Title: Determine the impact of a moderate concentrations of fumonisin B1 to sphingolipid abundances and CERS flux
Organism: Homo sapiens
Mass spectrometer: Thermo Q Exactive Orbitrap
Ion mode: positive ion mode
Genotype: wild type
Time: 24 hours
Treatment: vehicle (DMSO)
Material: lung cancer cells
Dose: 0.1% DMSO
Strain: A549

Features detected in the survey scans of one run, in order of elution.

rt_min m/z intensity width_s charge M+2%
11.66 1073.308 7.0e5 5 1 69
11.66 371.315 4.9e5 17 - -
11.67 1548.098 1.8e6 6 1 -
11.67 1578.144 1.3e6 7 1 -
11.67 917.612 1.0e6 4 1 -
11.67 1486.084 8.4e5 4 - -
11.67 812.521 8.0e5 4 - -
11.67 1488.095 8.0e5 9 - -
11.67 1471.936 6.1e5 4 1 73
11.67 822.592 4.0e5 5 - -
11.68 1509.163 1.5e6 5 1 48
11.68 846.541 1.2e6 6 1 -
11.68 1462.085 7.8e5 3 1 -
11.68 731.578 5.5e5 9 - -
11.68 1438.123 5.3e5 3 1 -
11.68 503.431 3.8e5 4 - -
11.69 1533.158 1.1e6 6 1 -
11.69 1640.163 1.1e6 5 1 65
11.69 1598.115 8.6e5 4 1 83
11.69 1537.104 8.5e5 4 - -
11.69 1072.308 7.4e5 5 - -
11.69 1506.050 4.1e5 2 - -
11.70 1497.163 2.0e6 4 1 45
11.70 932.613 7.6e5 5 1 -
11.70 931.611 6.8e5 3 - -
11.71 1535.178 1.7e6 5 1 44
11.71 1556.103 6.9e5 6 1 -
11.71 1484.058 5.0e5 6 - -
11.71 1494.090 4.9e5 7 1 -
11.71 1483.147 4.1e5 4 - -
11.71 563.503 1.2e6 5 1 -
11.71 860.607 1.2e6 6 - -
11.71 778.574 1.0e6 9 - -
11.71 842.590 6.8e5 9 - -
11.71 663.454 4.8e5 8 - -
11.71 728.522 4.2e5 5 - -
11.72 930.606 6.0e5 5 - -
11.72 1455.116 5.9e5 4 1 -
11.73 721.613 1.1e6 5 - -
11.73 908.616 6.0e5 12 - -
11.73 1451.084 4.8e5 4 - -
11.73 624.417 4.7e5 3 - -
11.74 607.391 1.8e6 5 1 -
11.74 794.596 1.2e6 5 - -
11.74 1475.085 1.1e6 4 - -
11.74 1515.062 7.0e5 4 - -
11.74 840.635 6.1e5 2 - -
11.74 872.770 4.3e5 8 - -
11.74 1472.062 3.8e5 3 - -
11.74 321.173 2.4e5 3 - -
11.75 698.512 1.6e6 7 1 -
11.75 846.602 1.5e6 14 1 -
11.75 1508.067 1.3e6 4 1 78
11.75 788.597 7.4e5 9 - -
11.75 1440.043 7.3e5 3 1 87
11.75 1643.181 4.9e5 8 - -
11.75 923.789 4.3e5 5 - -
11.75 1517.069 4.1e5 4 - -
11.75 1555.055 3.7e5 3 - -
11.75 525.537 3.2e5 6 - -
11.76 533.493 8.1e5 7 - -
11.76 1464.137 7.7e5 5 1 -
11.76 722.616 5.6e5 5 - -
11.76 839.632 5.0e5 5 - -
11.76 922.786 4.4e5 11 - -
11.76 952.834 4.1e5 7 - -
11.76 870.602 3.2e5 8 - -
11.76 871.617 2.9e5 5 - -
11.77 864.802 4.8e5 15 - -
11.78 738.541 1.2e6 8 1 -
11.78 668.619 6.9e5 7 1 -
11.78 696.494 6.2e5 5 - -
11.78 1601.137 5.1e5 4 - -
11.78 1583.173 4.8e5 8 - -
11.78 854.246 4.7e5 3 - -
11.78 717.638 3.5e5 4 - -
11.78 837.609 1.7e6 10 - -
11.78 940.682 1.2e6 5 1 -
11.78 753.587 1.1e6 5 1 42
11.78 892.321 6.4e5 3 - -
11.78 810.542 4.3e5 5 - -
11.79 1281.841 1.4e6 4 1 80
11.79 723.661 1.3e6 4 1 -
11.79 822.541 9.2e5 8 1 -
11.79 1538.114 9.1e5 6 - -
11.79 1506.903 9.1e5 5 1 76
11.79 664.457 3.3e5 10 - -
11.80 1580.164 1.3e6 6 1 -
11.80 539.523 1.1e6 3 - -
11.80 768.591 1.1e6 4 - -
11.80 1490.152 7.2e5 6 1 -
11.80 1524.139 7.0e5 6 1 -
11.80 1465.170 5.6e5 3 - -
11.80 1437.145 5.3e5 6 - -
11.80 502.498 4.7e5 4 - -
11.80 503.431 4.4e5 6 - -
11.80 489.415 4.1e5 10 - -
11.80 1644.186 3.8e5 7 - -
11.81 538.519 1.9e6 4 - -
11.81 1476.099 1.3e6 4 1 74
11.81 540.526 1.2e6 4 - -
11.81 1450.123 1.2e6 6 1 -
11.81 633.581 1.0e6 7 1 -
11.81 1408.075 9.4e5 4 1 60
11.82 1480.130 1.7e6 5 1 56
11.82 818.590 1.4e6 6 - -
11.82 752.520 5.0e5 4 - -
11.82 697.477 3.5e5 4 - -
11.82 1467.177 3.2e5 4 - -
11.83 772.527 2.0e6 5 1 -
11.83 778.537 7.9e5 5 1 -
11.83 1606.178 6.0e5 7 1 -
11.83 385.273 5.1e5 4 - -
11.84 589.519 1.6e6 5 1 -
11.84 1466.110 1.3e6 5 1 -
11.84 1532.107 1.3e6 6 - -
11.84 790.525 7.5e5 8 - -
11.84 444.420 4.8e5 4 - -
11.84 1436.141 4.8e5 7 - -
11.84 541.530 3.9e5 3 - -
11.84 1516.065 1.4e6 4 1 26
11.84 858.279 1.1e6 15 - -
11.84 1520.105 1.1e6 3 1 57
11.84 1514.058 9.8e5 4 1 -
11.84 1464.100 7.4e5 5 1 -
11.84 1556.105 7.3e5 4 1 -
11.84 828.590 6.4e5 5 - -
11.84 1504.070 5.9e5 5 - -
11.84 1582.121 5.0e5 6 - -
11.84 517.447 4.7e5 5 - -
11.84 1485.156 4.6e5 5 - -
11.85 551.503 1.1e6 4 - -
11.85 1496.048 8.6e5 3 1 48
11.85 829.594 5.9e5 4 - -
11.85 1538.154 4.5e5 4 1 -
11.85 1510.160 4.4e5 6 - -
11.85 1440.044 3.0e5 3 - -
11.86 884.616 1.5e6 9 - -
11.86 1533.109 1.2e6 6 - -
11.86 891.300 9.1e5 3 - -
11.86 1551.159 8.7e5 3 - -
11.86 818.567 7.2e5 5 - -
11.86 651.534 6.8e5 13 - -
11.87 788.557 1.8e6 4 1 -
11.87 613.519 1.3e6 3 - -
11.87 1491.109 1.3e6 6 - -
11.87 1442.097 1.1e6 5 1 -
11.87 874.275 9.0e5 4 - -
11.87 702.534 8.8e5 10 - -
11.87 1476.137 8.4e5 5 1 -
11.87 794.627 8.2e5 4 - -
11.87 894.257 7.2e5 7 - -
11.87 911.283 6.6e5 7 - -
11.87 795.600 5.5e5 3 - -
11.87 1466.057 4.9e5 3 - -
11.87 1435.093 4.0e5 4 - -
11.88 1558.120 1.5e6 4 1 67
11.88 863.306 1.2e6 4 - -
11.88 1576.170 8.0e5 4 - -
11.88 1490.909 5.9e5 4 1 -
11.88 844.605 3.8e5 3 - -
11.88 972.801 3.0e5 7 - -
11.89 1490.057 1.4e6 4 1 -
11.89 885.620 8.3e5 8 - -
11.89 1480.070 7.8e5 6 1 -
11.89 1470.031 7.6e5 2 - -
11.89 1478.061 7.3e5 3 - -
11.90 364.261 1.9e6 4 - -
11.90 484.282 1.4e6 4 1 -
11.90 361.273 1.3e6 5 - -
11.90 1496.106 1.2e6 7 1 68
11.90 1534.169 1.1e6 4 1 -
11.90 1424.049 8.5e5 2 - -
11.91 757.622 1.6e6 4 1 -
11.91 1492.119 1.4e6 5 1 -
11.91 577.126 4.8e5 2 - -
11.91 1864.899 1.6e6 3 - -
11.91 1265.845 1.1e6 5 - -
11.91 1267.853 9.7e5 3 - -
11.92 1864.394 1.5e6 4 1 -
11.92 1578.179 1.1e6 3 - -
11.93 1882.426 1.6e6 3 2 -
11.93 1331.157 1.1e6 5 1 -
11.93 1541.862 8.5e5 5 - -
11.94 1151.366 2.0e6 5 2 -
11.94 1900.455 1.9e6 3 2 -
11.94 776.548 1.6e6 4 - -
11.94 1489.126 1.5e6 6 - -
11.94 1506.176 1.4e6 4 - -
11.94 2244.683 1.4e6 4 - -
11.94 552.562 1.2e6 4 - -
11.94 1513.626 1.1e6 3 - -
11.95 2280.740 1.3e6 3 - -
11.95 760.866 9.1e5 4 - -
11.95 1579.186 8.2e5 5 - -
11.95 1582.178 8.2e5 8 1 -
11.95 847.616 7.9e5 16 - -
11.96 1531.656 1.8e6 5 1 -
11.96 1503.117 1.3e6 6 - -
11.97 692.602 6.3e5 4 - -
11.98 780.337 1.3e6 5 - -
11.98 1539.634 1.2e6 6 - -
11.98 1895.932 1.0e6 4 - -
11.98 392.191 8.7e5 383 - -
11.98 1436.069 1.7e6 3 1 107
11.99 1475.066 1.3e6 10 1 -
11.99 712.527 7.1e5 5 - -
11.99 665.583 5.6e5 5 - -
12.00 740.521 2.0e6 5 1 -
12.00 733.622 1.8e6 4 1 105
12.00 818.569 9.9e5 7 - -
12.01 691.598 1.2e6 6 - -
12.01 1532.102 1.1e6 3 - -
12.01 757.557 9.2e5 7 - -
12.02 848.618 1.7e6 12 - -
12.02 910.632 1.6e6 4 1 -
12.02 817.591 1.3e6 4 - -
12.02 1560.137 1.1e6 6 1 -
12.02 783.637 1.1e6 8 - -
12.02 730.538 9.5e5 5 - -
12.02 903.821 6.4e5 3 - -
12.03 1564.655 1.9e6 3 1 -
12.03 800.607 1.6e6 8 - -
12.03 812.273 1.2e6 3 - -
12.03 826.617 8.1e5 5 - -
12.04 1463.088 1.5e6 4 1 -
12.04 731.606 7.1e5 8 - -
12.05 1562.150 9.4e5 8 1 -
12.05 314.305 8.0e5 3 - -
12.05 754.568 1.2e6 6 - -
12.05 1500.132 6.5e5 6 - -
12.05 547.400 6.5e5 6 - -
12.06 856.582 1.3e6 6 1 -
12.06 1462.085 1.2e6 5 - -
12.06 861.668 6.0e5 4 - -
12.07 620.566 1.6e6 5 1 -
12.07 1552.128 1.4e6 6 1 -
12.07 1524.136 1.0e6 4 1 -
12.07 1935.939 8.5e5 4 - -
12.07 745.622 7.4e5 5 - -
12.08 757.594 9.6e5 8 - -
12.08 623.386 9.4e5 4 - -
12.09 1534.175 2.0e6 9 1 -
12.09 762.544 1.5e6 5 1 -
12.09 823.758 8.4e5 14 - -
12.09 1603.148 7.9e5 6 1 -
12.09 1482.090 5.6e5 8 - -
12.10 1585.197 1.2e6 9 - -
12.10 563.576 8.9e5 5 1 -
12.10 569.300 6.4e5 185 - -
12.10 1465.044 6.3e5 3 1 -
12.10 1613.226 5.5e5 3 - -
12.10 742.538 4.0e5 5 - -
12.10 536.165 3.5e5 6 - -
12.11 1583.171 1.1e6 8 - -
12.11 1646.209 9.6e5 9 1 -
12.11 1479.156 8.0e5 11 - -
12.11 1561.143 7.0e5 3 - -
12.11 580.603 6.3e5 6 - -
12.11 1022.818 5.0e5 11 - -
12.12 1562.200 1.2e6 11 - -
12.12 814.612 1.1e6 5 - -
12.12 805.360 6.3e5 6 - -
12.12 848.556 6.3e5 4 - -
12.12 587.551 6.3e5 3 - -
12.12 788.332 1.6e6 5 1 -
12.12 1518.087 1.5e6 5 1 -
12.12 720.579 1.4e6 3 - -
12.12 712.608 1.3e6 5 1 -
12.12 1584.196 1.2e6 11 - -
12.12 781.593 1.2e6 5 - -
12.12 756.591 1.1e6 10 - -
12.12 1562.103 1.1e6 7 1 93
12.12 1600.211 8.9e5 7 - -
12.12 932.258 5.8e5 6 - -
12.12 1577.133 5.4e5 3 - -
12.12 2281.655 5.1e5 3 - -
12.12 1548.136 4.1e5 4 - -
12.12 864.802 3.6e5 4 - -
12.13 822.755 1.0e6 15 - -
12.13 2283.661 9.5e5 4 - -
12.13 1606.170 9.0e5 7 - -
12.13 1502.108 8.7e5 7 - -
12.13 1483.093 6.4e5 7 - -
12.13 707.542 4.1e5 5 - -
12.14 753.553 1.1e6 5 - -
12.14 1528.172 6.2e5 3 1 -
12.14 2306.661 5.8e5 3 1 -
12.14 1910.894 5.5e5 3 - -
12.14 1493.077 4.9e5 7 - -
12.14 1446.082 4.4e5 3 - -
12.15 1506.092 9.1e5 4 1 -
12.15 1549.137 5.2e5 3 - -
12.15 808.515 4.6e5 4 - -
12.16 1508.099 1.4e6 4 1 -
12.16 714.543 1.0e6 10 1 -
12.16 1559.088 7.0e5 4 1 -
12.16 341.305 4.1e5 6 - -
12.17 1607.175 6.7e5 5 - -
12.17 597.524 6.3e5 8 - -
12.17 647.423 3.7e5 4 - -
12.17 1545.108 3.6e5 4 - -
12.17 1492.168 3.4e5 5 - -
12.18 1484.101 3.9e5 8 - -
12.18 660.309 3.0e5 5 - -
12.19 699.678 1.6e6 16 1 -
12.19 886.633 1.2e6 10 1 -
12.19 1480.168 9.9e5 7 - -
12.19 1624.218 9.4e5 14 1 -
12.19 1605.163 9.2e5 7 - -
12.19 559.518 8.4e5 3 - -
12.19 1569.164 5.5e5 7 - -
12.19 1649.228 4.5e5 5 - -
12.19 1565.226 1.3e6 5 - -
12.19 1567.233 7.1e5 6 - -
12.19 1546.114 4.2e5 5 - -
12.19 790.575 4.1e5 8 - -
12.20 1672.227 3.3e5 6 - -
12.21 1591.239 1.0e6 5 1 49
12.21 1494.186 9.2e5 4 1 56
12.21 1542.149 8.6e5 4 - -
12.21 1524.180 6.6e5 4 1 -
12.21 1648.221 6.4e5 9 - -
12.21 1453.085 2.7e5 4 - -
12.22 1566.229 1.5e6 5 - -
12.22 1586.206 1.2e6 6 1 59
12.22 1530.186 1.2e6 7 - -
12.22 1539.210 1.2e6 4 1 51
12.22 1615.243 1.1e6 6 1 66
12.22 1610.211 1.0e6 4 1 -
12.22 1511.179 8.8e5 5 1 39
12.22 1550.194 8.8e5 6 1 -
12.22 1536.187 8.2e5 6 - -
12.22 817.589 6.2e5 7 - -
12.22 1464.173 5.4e5 3 - -
12.22 1501.143 4.9e5 5 - -
12.22 1509.156 4.4e5 2 - -
12.22 1512.953 4.1e5 4 1 -
12.22 700.528 3.7e5 3 - -
12.23 1553.226 1.9e6 4 1 33
12.23 809.654 1.8e6 8 1 90
12.23 801.647 1.3e6 5 1 -
12.23 1499.215 9.3e5 4 1 53
12.23 1558.258 8.6e5 4 1 -
12.23 754.537 7.9e5 6 - -
12.23 1516.211 5.4e5 3 1 -
12.24 585.524 1.3e6 6 1 -
12.24 1538.154 1.1e6 6 - -
12.24 1523.219 1.1e6 3 1 96
12.24 806.606 9.3e5 7 1 -
12.24 816.552 7.6e5 5 1 -
12.24 678.544 5.5e5 5 - -
12.24 1555.187 4.9e5 5 - -
12.24 1581.205 4.3e5 5 1 -
12.24 1603.243 4.2e5 3 - -
12.25 1481.171 1.6e6 7 1 72
12.25 1472.100 1.4e6 8 1 52
12.25 1439.122 9.5e5 4 1 53
12.25 1518.178 7.1e5 15 1 -
12.25 1452.079 4.1e5 5 - -
12.25 1641.255 3.8e5 5 - -
12.25 1489.180 2.5e5 3 - -
12.25 851.630 1.7e6 7 1 -
12.25 1476.139 1.5e6 5 1 60
12.25 1531.190 1.5e6 8 1 84
12.25 1556.201 1.2e6 7 1 -
12.25 1428.079 9.8e5 4 1 45
12.25 339.289 7.6e5 7 - -
12.25 1527.238 5.7e5 5 - -
12.25 1575.248 4.5e5 4 - -
12.25 1422.127 3.9e5 4 - -
12.25 563.577 3.8e5 8 - -
12.25 1527.157 3.8e5 4 - -
12.26 828.642 1.4e6 6 - -
12.26 1488.137 1.3e6 10 1 -
12.26 902.817 1.2e6 17 1 -
12.26 1520.200 8.8e5 5 - -
12.26 1434.091 7.0e5 4 1 90
12.26 1446.088 5.3e5 5 1 96
12.26 1522.207 3.7e5 3 - -
12.26 1466.187 3.6e5 3 - -
12.27 1462.122 1.2e6 5 1 73
12.27 1446.131 9.3e5 5 1 -
12.27 1636.619 9.1e5 4 - -
12.27 376.395 8.8e5 13 - -
12.27 646.582 8.5e5 6 1 -
12.27 462.298 5.3e5 4 - -
12.28 364.261 1.0e6 5 - -
12.28 835.488 7.3e5 6 - -
12.28 696.651 4.8e5 6 - -
12.28 1641.574 4.4e5 4 - -
12.28 377.399 3.7e5 3 - -
12.29 797.653 1.1e6 9 - -
12.29 884.614 1.1e6 6 1 -
12.29 1490.189 1.0e6 5 1 -
12.29 808.622 7.1e5 7 1 -
12.29 1521.205 5.9e5 6 - -
12.29 1757.541 5.6e5 3 - -
12.29 1461.108 5.0e5 7 - -
12.29 803.579 4.6e5 4 - -
